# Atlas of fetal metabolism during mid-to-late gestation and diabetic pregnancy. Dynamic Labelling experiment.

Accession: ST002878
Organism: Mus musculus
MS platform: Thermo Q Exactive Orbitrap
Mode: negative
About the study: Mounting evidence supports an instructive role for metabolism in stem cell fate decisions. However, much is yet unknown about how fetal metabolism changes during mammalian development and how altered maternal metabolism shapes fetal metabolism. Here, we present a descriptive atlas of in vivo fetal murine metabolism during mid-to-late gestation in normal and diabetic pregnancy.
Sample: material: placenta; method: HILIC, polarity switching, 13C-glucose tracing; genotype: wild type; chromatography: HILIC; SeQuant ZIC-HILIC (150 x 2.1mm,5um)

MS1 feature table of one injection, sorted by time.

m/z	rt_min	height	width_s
276.925	19.66	1.8e4	275
214.938	19.66	1.2e4	187
308.056	19.66	8.9e3	33
200.092	19.66	8.9e3	62
232.936	19.72	1.1e5	396
270.892	19.72	2.0e4	352
253.085	19.72	8.5e3	26
191.018	19.77	1.3e5	134
316.881	19.77	2.4e4	423
392.874	19.77	2.1e4	302
526.846	19.77	2.1e4	150
94.982	19.77	1.7e4	36
432.897	19.77	1.6e4	374
147.029	19.77	1.3e4	95
525.971	19.77	1.3e4	286
432.854	19.77	9.5e3	82
392.862	19.83	6.5e4	457
630.776	19.83	2.1e4	328
510.874	19.83	1.4e4	318
277.183	19.83	1.3e4	621
94.995	19.83	1.2e4	20
343.062	19.83	9.6e3	42
166.956	19.83	8.2e3	49
314.885	19.88	2.3e5	464
332.895	19.88	3.6e4	386
370.892	19.88	3.1e4	259
173.968	19.88	2.0e4	338
330.858	19.88	1.9e4	342
662.826	19.88	1.2e4	98
484.877	19.94	3.7e4	72
488.861	19.94	3.2e4	318
214.925	19.94	2.1e4	365
354.902	19.94	1.7e4	335
470.851	19.94	1.7e4	315
193.025	19.94	1.3e4	115
161.082	19.94	1.1e4	59
388.028	19.94	9.9e3	89
252.943	19.99	2.7e4	376
430.858	19.99	2.0e4	170
352.840	19.99	1.5e4	307
137.023	19.99	1.1e4	190
156.947	19.99	9.5e3	237
388.890	20.04	3.5e4	114
257.924	20.04	1.1e4	66
452.799	20.04	1.1e4	56
262.144	20.04	1.1e4	98
408.898	20.10	4.4e4	114
448.869	20.10	3.5e4	305
393.861	20.10	1.6e4	458
276.943	20.10	1.1e4	217
496.835	20.10	1.1e4	118
315.884	20.15	3.6e4	460
192.022	20.15	2.0e4	131
240.087	20.15	8.2e3	26
310.913	20.21	4.2e4	372
136.947	20.21	2.3e4	426
96.996	20.21	2.1e4	354
547.953	20.21	1.8e4	444
156.955	20.21	1.5e4	59
507.960	20.21	1.4e4	362
412.861	20.21	1.3e4	326
652.758	20.21	1.2e4	124
436.867	20.21	9.8e3	59
154.971	20.26	9.5e4	305
232.948	20.26	3.7e4	289
171.959	20.26	9.6e3	26
296.874	20.32	2.5e4	484
146.986	20.32	1.1e4	26
355.097	20.32	9.9e3	33
398.839	20.32	9.9e3	36
366.046	20.32	9.8e3	72
567.838	20.32	9.6e3	49
234.871	20.32	9.5e3	39
366.849	20.37	1.4e4	393
94.995	20.37	1.4e4	26
354.920	20.37	1.1e4	111
131.070	20.37	9.0e3	36
292.915	20.43	4.8e4	302
251.946	20.43	3.7e4	393
411.088	20.43	1.4e4	98
250.036	20.43	9.3e3	26
469.976	20.48	1.3e4	447
208.097	20.48	9.5e3	33
158.046	20.54	1.0e4	39
198.965	20.59	1.4e4	335
274.891	20.59	1.1e4	85
103.039	20.59	1.0e4	56
209.067	20.65	1.1e4	59
157.060	20.65	8.9e3	33
156.954	20.70	1.4e4	62
116.070	20.70	1.1e4	72
128.070	20.75	1.1e4	134
210.077	20.75	9.8e3	39
161.034	20.75	8.6e3	33
89.013	20.81	1.0e4	49
111.936	20.81	9.8e3	23
492.833	20.86	2.3e4	325
256.915	20.86	1.9e4	443
233.935	20.86	1.4e4	356
160.061	20.86	1.1e4	52
155.958	20.92	3.0e4	372
174.077	20.92	9.9e3	33
260.128	20.97	9.8e3	36
76.981	21.03	1.9e4	325
166.045	21.08	1.7e4	180
208.933	21.08	1.4e4	75
360.887	21.08	9.3e3	20
122.071	21.13	1.1e4	20
229.071	21.13	1.0e4	20
388.028	21.19	1.0e4	102
76.003	21.19	9.6e3	29
156.947	21.19	9.5e3	26
123.044	21.19	8.8e3	20
94.995	21.24	1.4e4	23
209.089	21.24	1.1e4	19
103.039	21.24	9.7e3	20
514.814	21.30	1.1e4	66
207.051	21.30	1.1e4	69
199.133	21.35	1.2e4	95
137.023	21.35	9.5e3	30
155.106	21.40	9.9e3	26
166.956	21.40	9.5e3	26
410.884	21.46	2.0e4	332
356.864	21.46	1.0e4	66
158.046	21.46	8.8e3	33
174.077	21.51	9.6e3	30
94.982	21.57	1.7e4	20
215.092	21.57	1.3e4	372
332.907	21.63	1.9e4	322
156.955	21.63	1.7e4	69
334.884	21.63	9.2e3	26
194.963	21.68	2.7e4	331
569.935	21.68	1.5e4	457
454.836	21.68	1.1e4	59
97.028	21.68	1.1e4	30
240.142	21.74	1.7e4	358
254.930	21.79	3.0e4	331
414.856	21.79	1.6e4	335
366.046	21.79	1.0e4	43
147.018	21.79	8.7e3	16
94.007	21.85	2.6e4	259
447.994	21.85	2.3e4	328
347.857	21.85	1.2e4	33
262.144	21.90	1.2e4	108
123.044	21.90	1.0e4	52
525.971	21.90	1.0e4	39
288.069	21.95	2.3e4	275
103.039	21.95	9.1e3	30
156.955	22.01	1.8e4	13
174.966	22.01	1.2e4	318
157.060	22.01	1.2e4	66
221.154	22.01	1.2e4	39
94.040	22.01	9.3e3	26
71.012	22.06	1.1e4	53
196.096	22.18	9.3e3	39
397.836	22.23	1.2e4	59
183.101	22.23	8.9e3	33
250.035	22.34	8.4e3	13
294.922	22.39	1.7e4	315
208.096	22.39	1.2e4	66
416.852	22.45	2.8e4	138
181.060	22.45	1.4e4	246
234.956	22.45	1.4e4	302
137.023	22.45	1.2e4	46
121.003	22.45	1.0e4	26
276.900	22.50	4.8e4	480
498.797	22.50	1.4e4	17
100.002	22.56	5.6e4	141
316.892	22.56	5.4e4	124
482.822	22.56	3.6e4	29
460.841	22.56	1.2e4	20
156.955	22.56	1.1e4	17
382.864	22.61	5.5e4	26
342.871	22.61	3.1e4	49
343.869	22.61	2.6e4	16
363.865	22.61	1.8e4	16
355.877	22.67	3.6e4	19
448.835	22.67	3.4e4	19
322.891	22.67	2.2e4	13
340.907	22.67	2.1e4	23
366.887	22.67	1.4e4	16
436.840	22.67	1.1e4	16
488.826	22.72	3.0e4	20
406.879	22.72	2.9e4	20
72.992	22.72	2.4e4	102
167.052	22.72	2.0e4	630
375.873	22.72	1.8e4	13
99.007	22.72	1.2e4	65
148.014	22.72	1.2e4	19
166.024	22.72	1.2e4	56
478.855	22.77	3.4e4	27
141.065	22.77	3.1e4	200
412.884	22.77	2.1e4	50
114.950	22.77	1.9e4	217
331.892	22.77	1.8e4	40
558.799	22.77	1.7e4	23
96.008	22.83	1.2e5	138
179.056	22.83	5.2e4	164
182.056	22.83	3.6e4	138
143.045	22.83	3.5e4	92
